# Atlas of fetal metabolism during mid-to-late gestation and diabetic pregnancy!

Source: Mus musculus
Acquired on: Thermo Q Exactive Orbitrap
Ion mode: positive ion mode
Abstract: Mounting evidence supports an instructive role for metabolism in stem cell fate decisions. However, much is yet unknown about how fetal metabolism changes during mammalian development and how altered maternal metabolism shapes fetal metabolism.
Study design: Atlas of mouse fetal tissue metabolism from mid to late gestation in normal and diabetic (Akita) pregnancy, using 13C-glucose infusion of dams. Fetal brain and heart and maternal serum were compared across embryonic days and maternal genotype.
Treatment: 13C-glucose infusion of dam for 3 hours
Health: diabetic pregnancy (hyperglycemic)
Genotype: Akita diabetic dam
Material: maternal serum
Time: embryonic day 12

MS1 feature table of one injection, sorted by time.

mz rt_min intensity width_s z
182.0808 3.43 1.9e4 33 -
224.0910 3.48 2.7e5 45 1
261.0279 3.48 9.2e4 45 -
276.1948 3.48 6.9e4 123 -
151.0862 3.48 5.6e4 26 -
248.0692 3.48 5.1e4 20 -
122.0811 3.48 4.1e4 114 -
156.0416 3.48 3.2e4 16 -
212.0747 3.48 3.1e4 36 -
231.0833 3.48 2.9e4 33 -
215.1383 3.48 2.6e4 55 -
659.3795 3.48 2.0e4 23 -
143.0699 3.48 1.9e4 36 -
104.0425 3.48 1.4e4 23 -
173.0996 3.48 1.2e4 16 -
258.1076 3.54 1.3e5 36 1
164.0665 3.54 5.4e4 108 -
257.9798 3.54 5.3e4 23 -
234.1499 3.54 5.2e4 52 -
257.1123 3.54 5.1e4 36 -
476.2587 3.54 2.7e4 20 -
620.3151 3.54 2.3e4 20 -
231.0430 3.54 2.1e4 13 -
223.0958 3.54 1.9e4 61 -
217.0814 3.54 1.9e4 58 -
181.0895 3.54 1.6e4 49 -
227.1019 3.54 1.5e4 33 -
342.2010 3.60 4.0e4 80 -
268.1031 3.60 3.8e4 42 -
201.1118 3.60 2.0e4 42 -
88.0219 3.60 1.4e4 17 -
212.0119 3.65 9.0e4 99 -
145.0968 3.65 5.8e4 68 -
126.0660 3.65 5.7e4 45 -
124.0391 3.65 4.7e4 42 -
240.0706 3.65 3.1e4 36 -
245.0262 3.65 2.5e4 20 -
255.1219 3.65 2.1e4 33 -
267.0965 3.65 1.7e4 26 -
257.1681 3.65 1.4e4 20 -
